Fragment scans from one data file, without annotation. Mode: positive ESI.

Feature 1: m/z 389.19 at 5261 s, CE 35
(333.18 79);
(344.85 60);
(345.93 53);
(364.03 39);
(365.55 48);
(370.48 100);
(371.35 76);
(372.26 38);
(383.37 43);
(388.88 72)

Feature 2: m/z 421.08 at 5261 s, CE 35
(330.94 36);
(331.96 56);
(362.95 30);
(364.08 22);
(364.99 35);
(376.22 29);
(377.05 31);
(402.38 100);
(403.28 66);
(411.88 26)

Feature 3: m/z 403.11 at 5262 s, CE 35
(265.21 60);
(266.19 71);
(288.14 32);
(346.29 58);
(358.14 26);
(360.10 32);
(384.16 100);
(385.18 85);
(393.89 57);
(403.05 40)

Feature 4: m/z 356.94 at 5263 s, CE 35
(284.91 49);
(285.93 37);
(312.20 29);
(313.10 54);
(329.31 30);
(333.84 33);
(338.36 61);
(339.12 68);
(347.86 36);
(356.81 100)

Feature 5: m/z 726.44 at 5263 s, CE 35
(460.42 42);
(575.40 85);
(706.59 67);
(708.20 68);
(709.73 100);
(710.92 83);
(712.19 55);
(713.18 38);
(714.03 38);
(716.61 61)

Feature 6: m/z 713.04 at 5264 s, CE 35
(516.44 71);
(619.40 48);
(643.77 32);
(654.87 48);
(692.91 58);
(694.25 100);
(694.95 31);
(699.66 50);
(700.74 32);
(703.49 60)

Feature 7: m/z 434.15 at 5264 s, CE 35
(363.72 25);
(376.27 27);
(378.16 28);
(390.11 33);
(390.94 28);
(416.28 100);
(417.39 25);
(424.85 45);
(425.81 30);
(433.77 26)

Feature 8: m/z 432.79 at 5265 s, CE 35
(321.11 29);
(322.87 76);
(359.03 34);
(362.67 27);
(372.38 32);
(388.77 47);
(409.77 29);
(414.08 41);
(415.25 100);
(416.31 28)

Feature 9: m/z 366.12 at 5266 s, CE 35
(238.32 24);
(278.10 24);
(291.84 43);
(294.04 32);
(310.03 67);
(310.96 24);
(322.11 62);
(347.86 100);
(351.20 49);
(365.91 72)

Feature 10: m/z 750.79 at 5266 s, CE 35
(467.28 31);
(468.40 40);
(475.42 51);
(485.30 32);
(565.62 32);
(661.42 45);
(665.54 100);
(731.63 40);
(733.32 50);
(738.64 58)

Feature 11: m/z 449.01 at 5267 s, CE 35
(375.92 54);
(391.31 47);
(392.15 49);
(394.97 45);
(405.34 47);
(424.87 42);
(430.40 100);
(431.26 81);
(434.71 77);
(448.90 87)

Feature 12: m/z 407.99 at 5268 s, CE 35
(317.88 100);
(318.96 33);
(335.52 33);
(351.06 31);
(352.06 46);
(363.29 39);
(364.18 33);
(389.19 48);
(390.16 29);
(408.01 32)

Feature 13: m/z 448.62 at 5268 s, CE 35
(375.44 41);
(378.58 47);
(403.74 47);
(405.23 76);
(407.16 40);
(430.22 82);
(431.10 100);
(432.42 68);
(439.54 80);
(440.26 49)

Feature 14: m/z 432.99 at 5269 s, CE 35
(348.00 38);
(358.85 48);
(360.89 55);
(376.69 70);
(388.90 64);
(407.16 63);
(414.37 54);
(415.43 100);
(425.10 41);
(432.75 52)

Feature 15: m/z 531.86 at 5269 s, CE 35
(340.04 16);
(396.03 21);
(457.55 24);
(458.47 25);
(487.25 23);
(495.50 18);
(503.40 26);
(513.09 30);
(514.13 63);
(531.89 100)

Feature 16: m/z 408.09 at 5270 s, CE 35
(317.99 100);
(318.84 32);
(335.46 48);
(348.25 22);
(352.00 20);
(364.09 28);
(384.72 20);
(389.52 40);
(390.26 23);
(407.82 30)

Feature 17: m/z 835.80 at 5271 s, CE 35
(715.58 56);
(758.57 100);
(759.84 47);
(765.63 56);
(768.24 60);
(773.96 49);
(791.16 52);
(813.39 45);
(818.40 45);
(820.51 93)

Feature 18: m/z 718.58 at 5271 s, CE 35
(345.37 9);
(460.32 36);
(575.45 100);
(576.45 19);
(577.68 21);
(586.31 13);
(596.54 13);
(635.33 9);
(651.79 17);
(654.85 15)

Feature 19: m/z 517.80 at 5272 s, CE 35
(363.24 24);
(425.47 21);
(444.71 20);
(457.18 62);
(473.31 39);
(499.17 80);
(500.29 100);
(502.35 32);
(503.31 21);
(517.52 25)

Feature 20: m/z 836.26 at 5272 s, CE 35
(466.83 37);
(606.25 65);
(654.04 36);
(692.09 38);
(760.05 64);
(765.79 70);
(774.66 58);
(818.64 79);
(821.36 39);
(822.22 100)

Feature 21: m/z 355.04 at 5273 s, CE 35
(267.00 43);
(284.40 15);
(285.02 100);
(295.06 27);
(299.13 17);
(310.94 19);
(328.77 15);
(331.80 14);
(337.08 23);
(355.04 25)

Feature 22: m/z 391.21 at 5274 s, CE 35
(319.06 52);
(332.09 59);
(333.41 63);
(335.16 87);
(346.98 100);
(348.94 53);
(367.06 56);
(367.96 85);
(372.46 87);
(376.06 64)

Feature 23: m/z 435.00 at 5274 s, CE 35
(362.98 43);
(371.17 52);
(374.78 33);
(390.77 92);
(392.19 40);
(407.08 43);
(411.70 42);
(416.18 100);
(417.37 90);
(435.01 56)

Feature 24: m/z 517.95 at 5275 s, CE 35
(431.24 13);
(456.35 21);
(457.19 17);
(473.15 16);
(499.34 100);
(500.28 37);
(501.35 14);
(502.24 22);
(506.76 16);
(508.09 14)

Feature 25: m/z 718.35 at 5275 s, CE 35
(460.41 36);
(575.46 100);
(577.34 17);
(625.62 17);
(654.87 24);
(675.53 18);
(700.67 18);
(702.81 16);
(705.24 36);
(706.60 20)

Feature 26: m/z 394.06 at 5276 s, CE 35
(321.93 43);
(332.99 46);
(335.31 44);
(337.01 64);
(338.06 94);
(350.04 49);
(375.32 69);
(376.14 100);
(384.06 43);
(393.82 60)

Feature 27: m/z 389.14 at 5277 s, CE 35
(279.24 4);
(296.17 13);
(315.03 5);
(332.37 4);
(333.13 6);
(363.84 3);
(370.48 100);
(371.91 3);
(380.50 3);
(383.71 3)

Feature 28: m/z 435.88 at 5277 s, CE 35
(345.87 60);
(363.97 61);
(376.07 45);
(379.13 76);
(391.72 89);
(417.45 50);
(418.31 100);
(424.35 56);
(427.07 47);
(435.94 72)

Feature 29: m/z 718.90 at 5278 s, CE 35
(460.44 35);
(575.36 100);
(576.45 20);
(577.54 14);
(596.54 17);
(651.60 16);
(655.31 19);
(661.02 13);
(700.09 13);
(709.75 15)

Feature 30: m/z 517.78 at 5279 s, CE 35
(456.39 32);
(457.22 53);
(474.14 36);
(498.90 39);
(499.76 100);
(500.51 29);
(502.22 63);
(506.39 35);
(508.55 51);
(517.98 39)

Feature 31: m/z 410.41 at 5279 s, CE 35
(320.95 50);
(325.65 35);
(335.97 60);
(350.06 34);
(351.25 100);
(353.37 35);
(354.11 94);
(365.65 47);
(392.10 60);
(410.70 47)

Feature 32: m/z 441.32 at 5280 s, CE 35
(231.01 9);
(305.09 40);
(367.65 13);
(385.46 16);
(398.01 6);
(403.85 10);
(414.85 6);
(423.21 100);
(424.14 17);
(432.25 7)

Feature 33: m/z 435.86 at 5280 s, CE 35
(332.00 30);
(346.10 50);
(363.74 32);
(379.09 39);
(386.96 31);
(391.67 70);
(397.15 31);
(403.44 27);
(417.25 100);
(418.25 45)

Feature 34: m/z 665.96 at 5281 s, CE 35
(288.29 16);
(402.34 19);
(501.94 47);
(516.45 100);
(517.51 12);
(537.28 14);
(552.55 20);
(595.46 60);
(601.16 29);
(653.83 45)

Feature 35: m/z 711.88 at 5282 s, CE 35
(353.27 92);
(450.33 60);
(467.30 81);
(468.23 64);
(485.34 64);
(618.78 91);
(668.82 100);
(695.16 64);
(698.52 72);
(702.47 71)

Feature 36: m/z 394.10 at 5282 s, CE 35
(321.28 32);
(322.09 27);
(337.03 28);
(338.02 100);
(350.07 45);
(353.64 34);
(375.36 67);
(376.45 45);
(384.56 37);
(394.08 56)

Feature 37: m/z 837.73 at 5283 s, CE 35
(623.17 29);
(759.44 48);
(775.18 31);
(780.16 39);
(793.99 51);
(820.03 70);
(822.13 100);
(825.10 50);
(826.38 34);
(828.22 31)

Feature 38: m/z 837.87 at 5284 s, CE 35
(694.49 40);
(755.82 75);
(776.08 44);
(792.76 42);
(799.30 43);
(818.53 41);
(819.72 100);
(822.86 63);
(826.62 72);
(837.55 40)

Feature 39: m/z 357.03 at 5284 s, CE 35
(285.01 43);
(286.97 73);
(301.19 30);
(312.78 29);
(313.56 29);
(314.93 32);
(339.05 71);
(342.26 29);
(354.29 30);
(356.66 100)

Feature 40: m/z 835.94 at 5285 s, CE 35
(662.43 46);
(713.80 37);
(759.91 45);
(765.39 100);
(770.02 91);
(771.08 76);
(775.75 47);
(820.68 44);
(823.45 33);
(828.28 26)

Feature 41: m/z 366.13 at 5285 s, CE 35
(292.00 49);
(293.80 47);
(307.17 57);
(310.07 69);
(321.98 83);
(322.95 44);
(347.86 100);
(351.22 64);
(357.29 33);
(366.08 48)

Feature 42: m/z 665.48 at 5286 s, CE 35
(288.19 12);
(402.40 15);
(501.84 48);
(516.43 100);
(537.31 17);
(552.43 21);
(595.60 55);
(601.11 26);
(647.62 17);
(653.70 40)

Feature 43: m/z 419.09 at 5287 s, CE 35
(345.72 34);
(354.48 27);
(356.96 60);
(395.75 41);
(400.46 70);
(401.24 100);
(403.06 25);
(404.09 25);
(410.67 36);
(418.96 31)

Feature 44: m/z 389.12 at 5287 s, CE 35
(204.05 4);
(279.22 2);
(296.26 17);
(314.32 3);
(315.15 4);
(333.23 8);
(366.07 3);
(370.33 100);
(371.22 6);
(388.80 3)

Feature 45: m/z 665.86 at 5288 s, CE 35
(288.30 18);
(402.32 19);
(502.03 43);
(516.44 100);
(537.31 14);
(552.48 20);
(557.65 16);
(595.54 50);
(601.25 27);
(653.95 26)

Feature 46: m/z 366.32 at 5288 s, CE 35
(291.98 47);
(293.73 55);
(307.10 73);
(309.31 50);
(309.98 97);
(322.06 100);
(348.06 96);
(349.16 28);
(351.20 65);
(356.59 26)

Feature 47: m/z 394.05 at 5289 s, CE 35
(321.70 43);
(334.14 44);
(335.40 32);
(337.06 77);
(338.05 100);
(350.01 53);
(351.00 33);
(375.29 92);
(376.25 39);
(393.89 48)

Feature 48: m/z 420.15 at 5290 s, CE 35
(274.63 37);
(291.94 44);
(358.21 25);
(364.03 40);
(396.81 31);
(401.49 62);
(402.29 100);
(403.37 28);
(410.90 42);
(419.97 45)

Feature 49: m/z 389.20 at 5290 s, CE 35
(172.02 4);
(296.27 19);
(314.27 4);
(315.07 7);
(330.35 3);
(332.41 4);
(333.11 9);
(370.43 100);
(371.30 7);
(389.16 5)

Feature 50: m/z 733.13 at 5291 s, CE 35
(485.46 27);
(575.46 40);
(611.67 28);
(640.23 100);
(660.89 42);
(690.23 43);
(716.02 27);
(716.92 40);
(719.15 42);
(720.06 62)

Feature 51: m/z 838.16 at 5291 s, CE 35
(470.46 62);
(597.39 59);
(614.83 84);
(662.35 57);
(756.66 84);
(758.18 100);
(819.58 97);
(820.87 94);
(824.67 84);
(829.92 86)

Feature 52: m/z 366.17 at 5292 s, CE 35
(292.07 72);
(307.10 60);
(310.14 100);
(321.99 45);
(322.99 27);
(339.16 24);
(347.34 29);
(348.22 76);
(351.20 47);
(365.97 40)

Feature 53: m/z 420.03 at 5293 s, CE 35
(274.74 25);
(292.15 48);
(346.08 25);
(357.27 17);
(360.12 17);
(363.08 25);
(364.11 26);
(375.79 29);
(401.14 43);
(402.24 100)

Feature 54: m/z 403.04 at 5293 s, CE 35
(264.98 31);
(266.10 46);
(283.24 20);
(342.27 17);
(346.17 21);
(359.12 19);
(384.13 100);
(385.31 40);
(388.26 51);
(402.93 32)

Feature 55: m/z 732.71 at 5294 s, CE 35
(575.43 60);
(640.12 91);
(688.50 44);
(690.07 47);
(715.64 64);
(717.38 79);
(718.80 77);
(719.70 100);
(721.15 66);
(723.78 43)

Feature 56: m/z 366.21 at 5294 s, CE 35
(292.14 69);
(307.03 76);
(308.34 25);
(310.10 94);
(322.00 62);
(347.56 37);
(348.19 100);
(351.22 32);
(356.93 28);
(366.04 56)

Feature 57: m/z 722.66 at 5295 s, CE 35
(324.14 28);
(352.15 34);
(353.11 27);
(451.24 41);
(522.31 35);
(575.50 40);
(615.98 100);
(629.84 43);
(703.74 24);
(713.29 50)

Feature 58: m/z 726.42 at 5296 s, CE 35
(575.46 56);
(615.71 24);
(633.86 29);
(661.20 43);
(662.08 33);
(708.62 28);
(712.55 52);
(713.53 40);
(714.63 26);
(716.89 100)

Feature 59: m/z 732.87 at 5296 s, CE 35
(575.48 45);
(640.21 65);
(689.78 44);
(713.79 35);
(715.81 74);
(716.90 40);
(717.93 43);
(719.79 100);
(720.85 51);
(723.85 42)

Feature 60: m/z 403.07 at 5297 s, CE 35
(265.21 30);
(266.20 47);
(267.22 18);
(346.05 24);
(347.07 35);
(358.24 20);
(360.91 23);
(384.18 100);
(385.10 80);
(388.32 90)

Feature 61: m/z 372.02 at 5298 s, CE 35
(316.08 32);
(326.42 25);
(327.39 50);
(345.04 32);
(346.81 32);
(353.24 100);
(354.04 65);
(357.37 54);
(362.62 46);
(372.11 57)

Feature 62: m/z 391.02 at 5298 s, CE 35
(331.00 17);
(332.15 16);
(333.00 24);
(334.06 100);
(335.07 24);
(346.01 35);
(347.02 18);
(348.09 15);
(366.87 23);
(372.23 38)

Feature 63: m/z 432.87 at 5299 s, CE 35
(358.12 39);
(361.47 39);
(362.34 38);
(376.30 37);
(377.08 35);
(389.09 40);
(406.94 48);
(414.32 100);
(415.24 88);
(432.61 44)

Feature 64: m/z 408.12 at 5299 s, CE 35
(317.83 100);
(318.86 30);
(335.68 47);
(348.12 44);
(351.20 27);
(352.10 35);
(363.31 37);
(364.07 28);
(389.12 39);
(390.26 97)

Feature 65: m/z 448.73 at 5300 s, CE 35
(376.17 25);
(391.32 25);
(392.22 38);
(392.95 46);
(404.16 59);
(405.25 27);
(430.21 100);
(431.22 60);
(439.15 43);
(448.76 41)

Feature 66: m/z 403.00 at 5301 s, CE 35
(265.09 38);
(266.21 81);
(346.25 29);
(347.19 38);
(358.21 20);
(359.32 22);
(384.19 100);
(385.22 39);
(387.50 21);
(388.22 64)

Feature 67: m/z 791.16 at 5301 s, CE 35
(710.52 48);
(716.96 42);
(718.93 49);
(727.12 46);
(748.36 49);
(771.11 42);
(773.06 65);
(775.14 100);
(775.82 52);
(779.00 81)

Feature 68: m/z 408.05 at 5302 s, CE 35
(317.76 100);
(335.72 42);
(351.27 41);
(352.20 38);
(363.09 38);
(364.20 34);
(389.26 81);
(390.18 73);
(399.14 34);
(407.70 34)

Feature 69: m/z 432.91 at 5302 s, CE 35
(321.01 42);
(359.10 37);
(360.97 83);
(361.90 40);
(372.55 35);
(377.09 45);
(388.95 96);
(414.36 100);
(415.34 47);
(432.74 85)

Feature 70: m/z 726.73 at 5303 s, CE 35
(575.40 43);
(682.67 44);
(683.65 33);
(708.13 57);
(708.80 51);
(710.54 36);
(711.45 42);
(712.65 29);
(714.72 51);
(717.23 100)

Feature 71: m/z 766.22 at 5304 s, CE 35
(454.22 63);
(680.85 48);
(745.90 78);
(747.86 100);
(748.92 49);
(749.94 59);
(750.66 53);
(752.62 55);
(753.52 72);
(754.73 52)

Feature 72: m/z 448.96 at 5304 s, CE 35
(337.09 25);
(369.73 23);
(392.43 30);
(393.17 43);
(404.90 48);
(420.71 35);
(430.55 100);
(431.36 50);
(439.61 40);
(448.93 44)

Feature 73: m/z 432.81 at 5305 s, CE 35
(317.06 58);
(342.93 87);
(360.26 78);
(361.16 53);
(361.90 67);
(376.06 78);
(389.40 57);
(414.17 100);
(415.21 84);
(433.01 72)

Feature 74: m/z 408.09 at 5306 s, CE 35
(276.05 31);
(288.09 22);
(317.90 100);
(335.37 53);
(348.20 30);
(352.06 49);
(364.05 45);
(389.26 49);
(390.11 54);
(398.48 25)

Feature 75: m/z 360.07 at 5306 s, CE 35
(304.10 49);
(316.01 73);
(319.60 49);
(336.97 37);
(341.21 72);
(342.25 38);
(344.54 48);
(350.11 61);
(350.96 32);
(360.05 100)

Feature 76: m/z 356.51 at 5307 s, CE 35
(267.94 42);
(284.93 43);
(285.94 100);
(286.79 26);
(300.14 24);
(327.82 20);
(337.99 40);
(339.02 24);
(342.10 21);
(356.21 57)

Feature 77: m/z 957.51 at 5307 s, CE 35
(473.40 21);
(588.42 35);
(695.23 18);
(795.97 44);
(816.77 30);
(834.39 100);
(870.80 25);
(872.07 58);
(894.96 34);
(946.06 34)

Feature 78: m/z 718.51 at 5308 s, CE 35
(353.22 49);
(354.28 29);
(450.39 33);
(467.34 41);
(468.34 40);
(485.33 36);
(575.53 34);
(626.05 100);
(702.86 30);
(705.64 35)

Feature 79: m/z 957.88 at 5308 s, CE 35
(473.57 19);
(588.44 23);
(796.38 37);
(815.87 16);
(816.67 24);
(828.81 22);
(834.48 100);
(872.10 29);
(895.29 19);
(946.10 36)

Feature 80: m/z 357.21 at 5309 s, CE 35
(269.25 32);
(286.05 40);
(286.90 97);
(300.84 47);
(321.04 36);
(334.92 54);
(339.10 100);
(341.04 56);
(341.98 34);
(356.90 93)

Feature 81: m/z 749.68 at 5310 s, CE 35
(657.09 29);
(684.29 27);
(730.34 32);
(731.75 72);
(732.53 31);
(733.62 27);
(734.43 68);
(736.69 28);
(737.65 100);
(738.53 32)

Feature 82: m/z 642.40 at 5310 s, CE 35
(556.11 36);
(576.10 29);
(580.01 31);
(582.34 34);
(586.26 45);
(623.72 46);
(624.49 100);
(625.73 80);
(633.23 34);
(634.27 54)

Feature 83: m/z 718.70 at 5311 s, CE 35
(353.13 43);
(450.29 34);
(467.31 40);
(468.25 37);
(485.33 44);
(575.56 36);
(597.42 24);
(626.03 100);
(705.48 54);
(709.46 27)

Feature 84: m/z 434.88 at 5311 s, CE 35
(342.46 25);
(345.90 26);
(362.78 39);
(379.06 36);
(391.15 50);
(406.64 27);
(408.52 24);
(416.29 100);
(417.43 31);
(425.88 36)

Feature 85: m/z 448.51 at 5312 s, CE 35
(374.11 26);
(391.85 71);
(393.02 37);
(403.36 35);
(405.19 52);
(421.48 48);
(430.09 100);
(431.00 34);
(432.11 33);
(439.51 30)

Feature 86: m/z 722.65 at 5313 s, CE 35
(353.12 67);
(468.20 57);
(485.30 69);
(575.56 61);
(616.03 84);
(629.84 97);
(679.58 58);
(709.53 86);
(710.65 100);
(712.88 62)

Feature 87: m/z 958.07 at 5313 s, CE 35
(588.56 51);
(796.53 100);
(816.54 46);
(833.93 43);
(834.65 75);
(871.63 47);
(872.40 57);
(895.49 50);
(945.91 30);
(946.71 37)

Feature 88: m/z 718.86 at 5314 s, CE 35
(325.25 26);
(353.18 38);
(450.35 30);
(467.27 47);
(468.32 50);
(485.38 55);
(626.07 100);
(676.00 25);
(705.69 46);
(709.79 49)

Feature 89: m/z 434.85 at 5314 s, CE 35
(307.20 31);
(308.82 34);
(390.09 28);
(391.26 73);
(406.68 30);
(409.24 32);
(416.22 100);
(417.21 83);
(421.57 30);
(435.00 46)

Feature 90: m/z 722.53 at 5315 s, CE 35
(451.30 34);
(467.38 26);
(575.65 48);
(615.44 31);
(616.12 36);
(629.77 73);
(657.61 34);
(703.69 35);
(707.33 26);
(712.91 100)

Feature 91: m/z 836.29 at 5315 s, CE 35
(627.42 43);
(672.72 37);
(677.88 41);
(744.40 34);
(764.46 43);
(765.76 100);
(815.70 38);
(817.70 70);
(818.57 62);
(827.22 56)

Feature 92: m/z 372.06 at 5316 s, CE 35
(301.79 26);
(316.02 27);
(330.92 27);
(345.91 35);
(347.05 26);
(348.71 28);
(351.06 28);
(353.71 100);
(357.19 28);
(371.79 72)

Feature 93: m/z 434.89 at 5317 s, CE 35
(268.20 31);
(307.27 45);
(379.05 36);
(390.18 57);
(391.15 88);
(391.95 28);
(408.81 28);
(416.32 100);
(417.12 95);
(434.81 61)

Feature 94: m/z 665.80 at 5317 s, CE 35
(402.25 21);
(502.04 43);
(516.43 100);
(537.34 15);
(552.42 16);
(557.67 16);
(595.38 49);
(596.15 17);
(601.12 33);
(653.95 37)

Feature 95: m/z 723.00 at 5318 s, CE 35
(353.04 27);
(467.32 47);
(468.33 31);
(485.45 29);
(616.41 40);
(629.98 100);
(679.94 60);
(709.33 45);
(711.02 56);
(713.50 60)

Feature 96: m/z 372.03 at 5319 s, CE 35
(314.90 25);
(316.01 38);
(320.38 29);
(327.90 43);
(330.07 25);
(344.16 33);
(353.36 100);
(354.19 35);
(357.06 60);
(371.75 61)

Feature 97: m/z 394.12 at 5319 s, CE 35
(305.94 43);
(337.39 71);
(338.11 100);
(349.77 51);
(352.06 38);
(366.01 50);
(367.88 39);
(375.32 95);
(376.12 93);
(393.94 39)

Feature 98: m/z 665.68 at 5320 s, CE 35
(288.36 18);
(402.34 19);
(501.80 42);
(516.38 100);
(537.21 17);
(552.51 18);
(595.51 65);
(601.12 31);
(647.53 13);
(653.76 50)

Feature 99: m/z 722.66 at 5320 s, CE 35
(353.10 80);
(601.62 37);
(616.14 60);
(663.48 35);
(680.03 92);
(704.24 55);
(706.47 45);
(709.46 41);
(712.91 100);
(713.58 54)

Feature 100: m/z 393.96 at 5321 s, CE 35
(266.10 38);
(319.26 37);
(333.28 55);
(337.07 95);
(338.03 100);
(349.08 38);
(350.13 86);
(375.36 89);
(376.24 68);
(385.08 49)

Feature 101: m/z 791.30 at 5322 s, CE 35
(475.36 94);
(713.86 86);
(714.64 100);
(718.64 46);
(730.19 40);
(771.05 94);
(772.72 55);
(776.51 53);
(778.78 74);
(779.78 74)

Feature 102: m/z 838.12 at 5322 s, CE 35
(579.88 58);
(583.82 51);
(693.77 49);
(727.56 47);
(819.61 87);
(820.53 100);
(822.50 54);
(824.69 82);
(825.46 72);
(828.02 63)

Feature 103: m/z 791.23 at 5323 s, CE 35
(475.30 39);
(713.62 45);
(714.26 100);
(716.62 47);
(717.55 35);
(771.14 45);
(772.29 38);
(773.25 50);
(776.86 39);
(779.31 81)

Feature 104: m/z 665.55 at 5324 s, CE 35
(402.42 23);
(501.94 39);
(516.43 100);
(537.39 14);
(594.88 15);
(595.49 62);
(600.86 48);
(647.29 24);
(650.55 17);
(653.74 60)

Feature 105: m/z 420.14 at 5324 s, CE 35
(277.22 28);
(292.04 41);
(359.93 28);
(361.24 18);
(364.15 42);
(376.17 33);
(378.93 20);
(401.58 39);
(402.29 100);
(403.22 19)

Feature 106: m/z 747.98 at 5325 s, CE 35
(654.89 53);
(665.52 43);
(686.76 43);
(704.07 72);
(705.25 52);
(706.52 39);
(729.66 100);
(730.44 56);
(735.38 50);
(736.57 77)

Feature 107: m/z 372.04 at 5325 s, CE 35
(316.20 25);
(328.19 42);
(329.08 32);
(331.05 21);
(344.81 30);
(353.30 100);
(354.06 35);
(357.03 25);
(362.95 22);
(371.69 66)

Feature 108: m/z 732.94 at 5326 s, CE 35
(408.99 33);
(473.35 24);
(575.29 27);
(588.44 40);
(689.82 61);
(715.86 100);
(717.20 36);
(718.99 94);
(720.24 74);
(723.23 34)

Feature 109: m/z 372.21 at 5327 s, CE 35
(308.18 87);
(316.17 64);
(329.16 58);
(330.08 82);
(346.05 55);
(351.70 63);
(353.20 69);
(354.37 89);
(356.92 87);
(372.09 100)

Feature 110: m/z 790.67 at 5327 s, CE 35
(475.29 75);
(588.44 53);
(713.12 31);
(713.82 100);
(716.55 67);
(769.87 51);
(770.63 45);
(772.44 38);
(776.55 45);
(778.91 28)

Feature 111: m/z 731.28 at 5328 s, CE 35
(409.01 33);
(588.58 35);
(686.31 42);
(687.78 35);
(712.22 75);
(713.69 31);
(715.14 100);
(717.54 55);
(718.23 72);
(719.83 43)

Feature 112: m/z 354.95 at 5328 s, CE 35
(267.03 31);
(285.00 100);
(294.02 50);
(295.13 29);
(309.99 16);
(310.90 20);
(336.34 20);
(337.30 23);
(344.86 17);
(355.02 17)

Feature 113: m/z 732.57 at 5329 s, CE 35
(588.56 21);
(687.54 21);
(689.49 24);
(710.54 21);
(714.06 26);
(715.91 70);
(717.27 32);
(718.58 73);
(719.91 100);
(722.89 22)

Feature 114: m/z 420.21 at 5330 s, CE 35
(277.13 26);
(291.96 59);
(330.66 22);
(346.01 18);
(363.61 37);
(376.08 26);
(377.20 24);
(396.81 21);
(402.16 100);
(403.21 18)

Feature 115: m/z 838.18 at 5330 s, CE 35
(506.33 42);
(583.88 65);
(596.29 36);
(746.52 38);
(749.14 62);
(771.10 36);
(798.05 33);
(817.89 41);
(824.60 100);
(825.79 56)

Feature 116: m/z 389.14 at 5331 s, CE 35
(296.35 19);
(314.41 5);
(315.12 6);
(332.80 22);
(345.21 6);
(363.88 6);
(370.36 100);
(371.28 6);
(383.94 5);
(388.74 14)

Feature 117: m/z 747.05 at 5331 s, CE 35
(703.60 29);
(727.11 33);
(728.40 30);
(729.67 27);
(730.64 39);
(731.61 39);
(732.79 61);
(734.52 100);
(735.31 51);
(737.56 27)

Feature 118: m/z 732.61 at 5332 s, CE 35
(588.52 23);
(686.50 30);
(689.41 46);
(713.69 35);
(715.69 89);
(716.82 22);
(717.64 44);
(718.76 68);
(719.98 100);
(722.78 29)
